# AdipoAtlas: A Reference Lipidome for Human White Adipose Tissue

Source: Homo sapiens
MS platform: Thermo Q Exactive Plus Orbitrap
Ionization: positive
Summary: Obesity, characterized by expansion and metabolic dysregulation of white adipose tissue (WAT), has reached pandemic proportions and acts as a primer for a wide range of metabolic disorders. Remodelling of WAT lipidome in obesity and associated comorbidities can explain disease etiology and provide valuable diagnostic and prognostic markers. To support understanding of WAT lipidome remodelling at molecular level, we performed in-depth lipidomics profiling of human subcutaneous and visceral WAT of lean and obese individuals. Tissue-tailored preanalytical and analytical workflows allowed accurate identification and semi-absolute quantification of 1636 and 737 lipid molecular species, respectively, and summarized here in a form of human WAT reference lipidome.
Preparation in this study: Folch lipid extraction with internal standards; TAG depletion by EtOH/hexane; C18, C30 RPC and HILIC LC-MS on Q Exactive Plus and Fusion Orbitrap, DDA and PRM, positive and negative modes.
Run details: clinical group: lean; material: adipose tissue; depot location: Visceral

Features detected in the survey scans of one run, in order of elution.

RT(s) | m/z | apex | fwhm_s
1353 | 279.159 | 1.1e6 | 556
1353 | 164.013 | 8.5e5 | 57
1354 | 159.011 | 2.9e6 | 3
1354 | 114.092 | 1.7e6 | 4
1355 | 216.923 | 1.1e6 | 93
1355 | 158.964 | 1.0e6 | 33
1355 | 362.926 | 8.8e5 | 122
1355 | 171.149 | 8.0e5 | 46
1356 | 827.688 | 2.6e6 | 8
1356 | 403.357 | 2.8e6 | 8
1356 | 821.662 | 2.2e6 | 12
1356 | 816.707 | 2.0e6 | 12
1356 | 137.060 | 6.6e5 | 8
1357 | 837.636 | 6.2e5 | 13
1357 | 149.023 | 2.9e6 | 4
1357 | 159.011 | 2.8e6 | 4
1357 | 214.085 | 2.0e6 | 18
1359 | 118.065 | 1.8e6 | 3
1360 | 149.023 | 2.9e6 | 7
1360 | 146.980 | 2.1e6 | 7
1361 | 114.092 | 1.7e6 | 8
1362 | 159.011 | 2.9e6 | 7
1362 | 103.956 | 7.8e5 | 19
1362 | 144.982 | 4.6e6 | 7
1363 | 214.084 | 1.9e6 | 11
1364 | 843.727 | 6.3e5 | 13
1365 | 214.095 | 1.9e6 | 10
1365 | 223.096 | 1.6e6 | 3
1365 | 141.000 | 5.5e6 | 6
1365 | 118.065 | 1.8e6 | 6
1366 | 847.678 | 1.1e6 | 9
1366 | 842.723 | 1.0e6 | 11
1367 | 226.951 | 3.9e6 | 11
1367 | 118.065 | 1.8e6 | 3
1368 | 214.085 | 1.5e6 | 3
1368 | 146.980 | 2.0e6 | 8
1368 | 114.092 | 1.6e6 | 8
1369 | 141.000 | 5.2e6 | 4
1369 | 159.011 | 2.9e6 | 3
1369 | 223.096 | 1.6e6 | 6
1372 | 177.055 | 3.4e6 | 241
1372 | 149.023 | 3.0e6 | 7
1372 | 118.065 | 1.9e6 | 2
1373 | 114.092 | 1.7e6 | 4
1373 | 226.951 | 4.0e6 | 10
1374 | 236.072 | 2.3e6 | 66
1374 | 223.096 | 1.6e6 | 4
1374 | 672.596 | 7.4e5 | 8
1374 | 103.956 | 6.5e5 | 37
1374 | 252.045 | 6.3e5 | 29
1375 | 149.023 | 2.8e6 | 7
1375 | 118.065 | 1.8e6 | 8
1376 | 873.694 | 9.5e5 | 14
1376 | 430.914 | 8.1e5 | 114
1376 | 591.496 | 7.8e5 | 88
1376 | 677.551 | 7.0e5 | 9
1377 | 899.710 | 8.6e5 | 11
1378 | 159.011 | 3.1e6 | 13
1379 | 102.092 | 3.0e6 | 7
1379 | 214.084 | 1.8e6 | 8
1379 | 146.980 | 1.8e6 | 5
1379 | 114.092 | 1.7e6 | 7
1379 | 868.738 | 9.8e5 | 14
1380 | 144.982 | 3.9e6 | 7
1380 | 226.951 | 3.8e6 | 9
1380 | 212.074 | 2.6e6 | 77
1381 | 223.096 | 1.6e6 | 2
1381 | 118.065 | 1.9e6 | 12
1382 | 771.647 | 4.2e6 | 9
1382 | 146.980 | 1.8e6 | 7
1382 | 787.621 | 1.1e6 | 9
1383 | 114.092 | 1.7e6 | 4
1384 | 159.011 | 2.9e6 | 5
1384 | 214.084 | 1.8e6 | 16
1384 | 141.000 | 5.8e6 | 5
1384 | 214.095 | 1.9e6 | 30
1385 | 797.662 | 5.1e6 | 13
1385 | 740.676 | 3.5e6 | 7
1385 | 839.652 | 1.6e6 | 10
1385 | 745.631 | 1.6e6 | 7
1385 | 813.636 | 1.0e6 | 14
1386 | 823.678 | 6.3e6 | 9
1386 | 338.342 | 7.7e5 | 295
1386 | 114.092 | 1.6e6 | 3
1387 | 149.023 | 2.9e6 | 7
1388 | 141.000 | 5.5e6 | 4
1388 | 226.951 | 3.2e6 | 2
1391 | 845.742 | 3.7e6 | 15
1391 | 102.092 | 2.5e6 | 3
1391 | 851.700 | 7.2e5 | 13
1391 | 216.923 | 8.9e5 | 25
1392 | 159.011 | 2.9e6 | 3
1393 | 102.092 | 2.7e6 | 14
1393 | 804.780 | 7.0e5 | 7
1393 | 844.738 | 6.0e6 | 15
1393 | 849.694 | 3.7e6 | 13
1393 | 846.745 | 1.2e6 | 13
1393 | 865.668 | 9.9e5 | 12
1394 | 160.023 | 9.2e5 | 18
1394 | 141.000 | 5.8e6 | 6
1394 | 149.023 | 2.9e6 | 2
1395 | 214.085 | 1.8e6 | 12
1395 | 118.065 | 1.8e6 | 3
1396 | 226.951 | 3.4e6 | 9
1396 | 159.011 | 3.1e6 | 8
1396 | 214.085 | 1.9e6 | 11
1396 | 118.065 | 1.7e6 | 5
1396 | 158.964 | 8.7e5 | 19
1397 | 146.980 | 1.5e6 | 6
1398 | 149.023 | 2.8e6 | 5
1399 | 141.000 | 5.9e6 | 3
1399 | 226.951 | 3.4e6 | 18
1400 | 901.725 | 3.1e6 | 10
1400 | 894.754 | 1.7e6 | 7
1400 | 868.738 | 1.0e6 | 7
1400 | 877.716 | 8.2e5 | 9
1400 | 899.709 | 7.7e5 | 10
1400 | 917.699 | 7.5e5 | 10
1400 | 781.711 | 6.2e5 | 7
1401 | 118.065 | 1.7e6 | 5
1402 | 875.710 | 4.4e6 | 9
1402 | 946.785 | 1.4e6 | 6
1402 | 146.980 | 1.3e6 | 7
1402 | 806.723 | 1.3e6 | 12
1402 | 780.707 | 1.1e6 | 9
1402 | 891.684 | 9.7e5 | 13
1402 | 857.699 | 7.1e5 | 7
1402 | 833.742 | 6.2e5 | 10
1402 | 159.011 | 3.1e6 | 6
1403 | 214.084 | 1.9e6 | 13
1404 | 920.770 | 2.3e6 | 8
1404 | 925.725 | 1.4e6 | 8
1404 | 832.738 | 1.2e6 | 10
1404 | 951.741 | 7.6e5 | 7
1405 | 160.023 | 8.8e5 | 5
1406 | 118.065 | 1.7e6 | 10
1409 | 141.000 | 6.1e6 | 9
1409 | 102.092 | 3.4e6 | 9
1409 | 214.096 | 1.5e6 | 4
1409 | 146.980 | 1.2e6 | 26
1410 | 705.582 | 8.8e5 | 6
1411 | 858.754 | 1.1e6 | 12
1411 | 927.741 | 9.5e5 | 12
1411 | 871.715 | 6.3e5 | 6
1412 | 700.627 | 2.0e6 | 7
1412 | 121.123 | 1.7e6 | 113
1412 | 949.804 | 7.5e5 | 8
1413 | 141.000 | 5.5e6 | 5
1413 | 149.023 | 2.5e6 | 6
1414 | 1152.893 | 6.3e5 | 7
1414 | 825.694 | 5.5e6 | 13
1414 | 922.785 | 3.4e6 | 8
1414 | 948.801 | 1.1e6 | 8
1414 | 841.668 | 1.1e6 | 13
1414 | 815.652 | 6.3e5 | 8
1415 | 118.065 | 1.7e6 | 8
1415 | 419.352 | 1.3e6 | 9
1415 | 401.341 | 8.2e5 | 8
1416 | 799.678 | 3.8e6 | 8
1416 | 822.745 | 6.1e6 | 10
1416 | 159.011 | 3.0e6 | 4
1416 | 214.096 | 1.4e6 | 3
1417 | 121.123 | 2.0e6 | 73
1417 | 114.092 | 1.3e6 | 5
1418 | 768.707 | 6.3e6 | 8
1418 | 102.092 | 3.5e6 | 5
1418 | 199.189 | 1.8e6 | 43
1418 | 823.748 | 1.2e6 | 11
1418 | 773.663 | 9.1e5 | 8
1418 | 868.687 | 8.2e5 | 10
1419 | 149.023 | 2.1e6 | 6
1419 | 160.023 | 9.1e5 | 4
1420 | 159.011 | 3.0e6 | 2
1420 | 1128.892 | 6.7e5 | 8
1421 | 849.763 | 1.8e6 | 8
1421 | 867.683 | 1.1e6 | 10
1422 | 159.011 | 3.2e6 | 5
1423 | 900.792 | 5.0e6 | 9
1423 | 214.085 | 1.9e6 | 5
1423 | 141.000 | 5.7e6 | 7
1425 | 118.065 | 1.7e6 | 3
1425 | 903.740 | 5.1e6 | 10
1425 | 102.092 | 3.1e6 | 9
1425 | 149.023 | 2.0e6 | 3
1425 | 893.699 | 1.6e6 | 8
1425 | 919.715 | 9.4e5 | 10
1426 | 214.085 | 2.0e6 | 25
1426 | 214.098 | 7.3e5 | 10
1427 | 114.092 | 1.3e6 | 15
1427 | 141.000 | 5.5e6 | 4
1428 | 118.065 | 1.7e6 | 5
1428 | 226.951 | 2.2e6 | 8
1429 | 948.801 | 1.8e6 | 8
1429 | 160.023 | 1.0e6 | 10
1430 | 141.000 | 5.8e6 | 3
1430 | 922.785 | 3.6e6 | 8
1430 | 215.089 | 2.0e6 | 393
1431 | 214.095 | 1.8e6 | 26
1431 | 835.757 | 1.8e6 | 13
1431 | 118.065 | 1.5e6 | 3
1431 | 141.000 | 5.8e6 | 2
1431 | 177.055 | 2.8e6 | 44
1431 | 226.951 | 2.6e6 | 4
1431 | 927.741 | 1.2e6 | 9
1431 | 160.023 | 9.9e5 | 23
1433 | 834.754 | 3.1e6 | 14
1433 | 813.694 | 6.7e5 | 8
1433 | 808.738 | 2.3e6 | 9
1434 | 149.023 | 2.5e6 | 18
1434 | 896.770 | 9.5e5 | 7
1434 | 118.065 | 1.5e6 | 3
1435 | 226.951 | 2.9e6 | 5
1435 | 214.085 | 2.2e6 | 4
1435 | 860.770 | 4.5e6 | 9
1435 | 102.092 | 2.6e6 | 6
1435 | 886.785 | 1.7e6 | 12
1435 | 865.725 | 1.6e6 | 7
1435 | 839.709 | 9.9e5 | 12
1435 | 782.723 | 8.0e5 | 9
1435 | 891.741 | 6.7e5 | 8
1436 | 141.000 | 6.0e6 | 5
1437 | 159.011 | 3.2e6 | 12
1437 | 216.923 | 6.3e5 | 20
1437 | 226.951 | 2.9e6 | 10
1437 | 144.982 | 2.5e6 | 33
1438 | 950.817 | 1.9e6 | 10
1438 | 118.065 | 1.6e6 | 2
1438 | 955.772 | 7.3e5 | 8
1438 | 159.011 | 3.0e6 | 4
1438 | 158.964 | 7.9e5 | 10
1439 | 217.089 | 1.5e6 | 347
1439 | 114.092 | 1.3e6 | 3
1440 | 149.023 | 2.4e6 | 11
1440 | 929.756 | 2.0e6 | 8
1440 | 118.065 | 1.7e6 | 3
1440 | 146.980 | 1.1e6 | 7
1440 | 102.092 | 2.7e6 | 4
1441 | 114.092 | 1.3e6 | 6
1441 | 924.801 | 6.0e6 | 9
1443 | 159.011 | 2.9e6 | 4
1443 | 869.699 | 1.2e6 | 10
1445 | 141.000 | 5.5e6 | 6
1445 | 100.087 | 1.6e6 | 3
1447 | 118.065 | 1.9e6 | 13
1447 | 100.199 | 1.3e6 | 4
1448 | 159.030 | 1.1e6 | 3
1448 | 906.759 | 3.4e6 | 15
1448 | 100.088 | 2.7e6 | 4
1448 | 102.092 | 2.3e6 | 4
1448 | 100.087 | 1.1e6 | 3
1448 | 549.488 | 7.0e5 | 10
1449 | 141.000 | 5.6e6 | 6
1450 | 214.095 | 1.6e6 | 10
1450 | 214.084 | 1.6e6 | 6
1451 | 100.088 | 3.0e6 | 6
1451 | 100.199 | 1.9e6 | 4
1451 | 921.731 | 7.9e5 | 20
1451 | 523.472 | 7.6e5 | 9
1451 | 827.709 | 2.9e6 | 11
1451 | 324.207 | 7.5e5 | 627
1451 | 100.198 | 7.3e5 | 4
1453 | 905.756 | 5.3e6 | 15
1453 | 102.092 | 3.9e6 | 3
1453 | 149.023 | 2.0e6 | 7
1453 | 214.085 | 1.6e6 | 4
1453 | 907.763 | 1.1e6 | 15
1453 | 927.820 | 1.9e6 | 18
1454 | 895.714 | 1.9e6 | 10
1454 | 214.095 | 1.7e6 | 6
1455 | 160.023 | 9.3e5 | 2
1455 | 102.092 | 2.9e6 | 3
1456 | 926.817 | 3.1e6 | 18
1456 | 171.149 | 7.6e5 | 99
1456 | 149.023 | 2.1e6 | 2
1456 | 118.065 | 1.7e6 | 3
1456 | 160.023 | 7.9e5 | 2
1457 | 114.092 | 1.3e6 | 10
1460 | 141.000 | 5.9e6 | 3
1460 | 226.951 | 2.4e6 | 3
1461 | 118.065 | 1.6e6 | 6
1461 | 125.986 | 6.8e5 | 65
1462 | 146.980 | 1.0e6 | 19
1463 | 888.801 | 3.6e6 | 15
1463 | 102.092 | 3.1e6 | 7
1463 | 223.096 | 1.3e6 | 25
1463 | 894.760 | 7.3e5 | 13
1463 | 953.836 | 6.3e5 | 10
1464 | 149.023 | 2.4e6 | 9
1464 | 141.000 | 5.8e6 | 15
1464 | 952.833 | 8.0e5 | 10
1465 | 114.092 | 1.4e6 | 6
1466 | 102.092 | 2.2e6 | 5
1466 | 867.741 | 2.3e6 | 10
1466 | 931.772 | 7.7e5 | 11
1467 | 836.770 | 4.9e6 | 11
1467 | 841.725 | 1.5e6 | 11
1467 | 893.756 | 1.1e6 | 13
1467 | 914.817 | 6.3e5 | 11
1467 | 223.096 | 1.3e6 | 9
1468 | 158.964 | 8.2e5 | 24
1469 | 144.982 | 2.5e6 | 34
1469 | 149.023 | 2.4e6 | 4
1469 | 118.065 | 1.6e6 | 5
1469 | 114.092 | 1.4e6 | 3
1469 | 362.926 | 6.2e5 | 20
1470 | 216.923 | 7.6e5 | 19
1470 | 177.055 | 2.6e6 | 16
1470 | 810.754 | 1.1e6 | 10
1471 | 149.023 | 2.4e6 | 2
1471 | 236.071 | 2.0e6 | 19
1471 | 159.011 | 3.2e6 | 11
1472 | 226.951 | 3.2e6 | 15
1472 | 102.092 | 1.8e6 | 5
1473 | 146.980 | 1.1e6 | 15
1474 | 149.023 | 2.5e6 | 4
1476 | 910.782 | 1.6e6 | 10
1476 | 923.746 | 1.5e6 | 10
1476 | 100.311 | 7.4e5 | 2
1478 | 141.000 | 5.2e6 | 3
1478 | 100.423 | 1.6e6 | 5
1478 | 100.422 | 6.2e5 | 5
1478 | 118.065 | 1.7e6 | 10
1479 | 100.312 | 3.2e6 | 13
1479 | 100.311 | 1.3e6 | 13
1479 | 911.785 | 7.2e5 | 10
1479 | 100.535 | 6.5e5 | 11
1481 | 141.000 | 5.7e6 | 3
1483 | 141.000 | 5.4e6 | 2
1483 | 876.842 | 6.8e5 | 5
1484 | 214.084 | 1.8e6 | 11
1484 | 928.832 | 4.5e6 | 11
1484 | 102.092 | 2.7e6 | 6
1484 | 897.730 | 2.0e6 | 13
1485 | 577.519 | 1.7e6 | 7
1485 | 603.534 | 8.3e5 | 10
1485 | 949.743 | 7.8e5 | 10
1486 | 141.000 | 5.0e6 | 4
1488 | 118.065 | 1.7e6 | 12
1488 | 214.084 | 1.6e6 | 5
1488 | 160.023 | 8.5e5 | 3
1489 | 159.011 | 2.9e6 | 3
1489 | 214.098 | 6.5e5 | 8
1490 | 855.741 | 5.2e6 | 11
1490 | 827.780 | 1.7e6 | 10
1490 | 826.776 | 1.3e6 | 10
1490 | 871.715 | 9.8e5 | 10
1490 | 551.503 | 8.3e5 | 13
1492 | 141.000 | 5.8e6 | 6
1492 | 160.023 | 9.9e5 | 11
1493 | 114.092 | 1.3e6 | 6
1493 | 829.725 | 1.5e6 | 10
1493 | 828.783 | 8.7e5 | 10
1494 | 226.951 | 2.7e6 | 3
1495 | 159.011 | 3.3e6 | 8
1495 | 146.980 | 1.1e6 | 12
1496 | 102.092 | 3.2e6 | 9
1496 | 149.023 | 2.6e6 | 2
1496 | 214.095 | 1.7e6 | 12
1497 | 144.982 | 2.5e6 | 15
1497 | 114.092 | 1.4e6 | 3
1498 | 226.951 | 3.3e6 | 4
1498 | 864.801 | 2.0e6 | 22
1498 | 916.832 | 8.0e5 | 13
1499 | 141.000 | 6.2e6 | 13
1499 | 214.085 | 1.8e6 | 11
1499 | 171.149 | 7.2e5 | 9
1500 | 226.951 | 3.6e6 | 6
1501 | 214.096 | 1.5e6 | 10
1502 | 118.065 | 1.7e6 | 6
1503 | 149.023 | 2.4e6 | 7
1504 | 890.817 | 3.1e6 | 12
1504 | 199.189 | 1.8e6 | 38
1504 | 895.772 | 1.7e6 | 13
1504 | 118.065 | 1.6e6 | 3
1504 | 171.149 | 7.8e5 | 41
1504 | 170.066 | 7.1e5 | 308
1505 | 159.011 | 3.3e6 | 2
1505 | 149.023 | 2.4e6 | 4
1505 | 214.085 | 1.7e6 | 3
1505 | 177.055 | 2.9e6 | 33
1506 | 144.982 | 2.7e6 | 15
1506 | 214.085 | 2.2e6 | 13
1506 | 223.096 | 1.4e6 | 3
1506 | 146.980 | 1.2e6 | 10
1507 | 102.092 | 3.2e6 | 8
1507 | 869.756 | 1.1e6 | 13
1508 | 159.011 | 3.3e6 | 6
1508 | 141.000 | 5.9e6 | 5
1508 | 217.089 | 1.5e6 | 91
1508 | 158.964 | 1.1e6 | 68
1509 | 149.023 | 2.4e6 | 3
1510 | 114.092 | 1.4e6 | 2
1510 | 865.804 | 1.1e6 | 21
1511 | 146.980 | 1.3e6 | 8
1512 | 114.092 | 1.4e6 | 6
1512 | 149.023 | 2.6e6 | 7
1512 | 216.923 | 7.7e5 | 52
1513 | 226.951 | 3.7e6 | 7
1513 | 118.065 | 1.6e6 | 2
1513 | 101.080 | 6.8e5 | 64
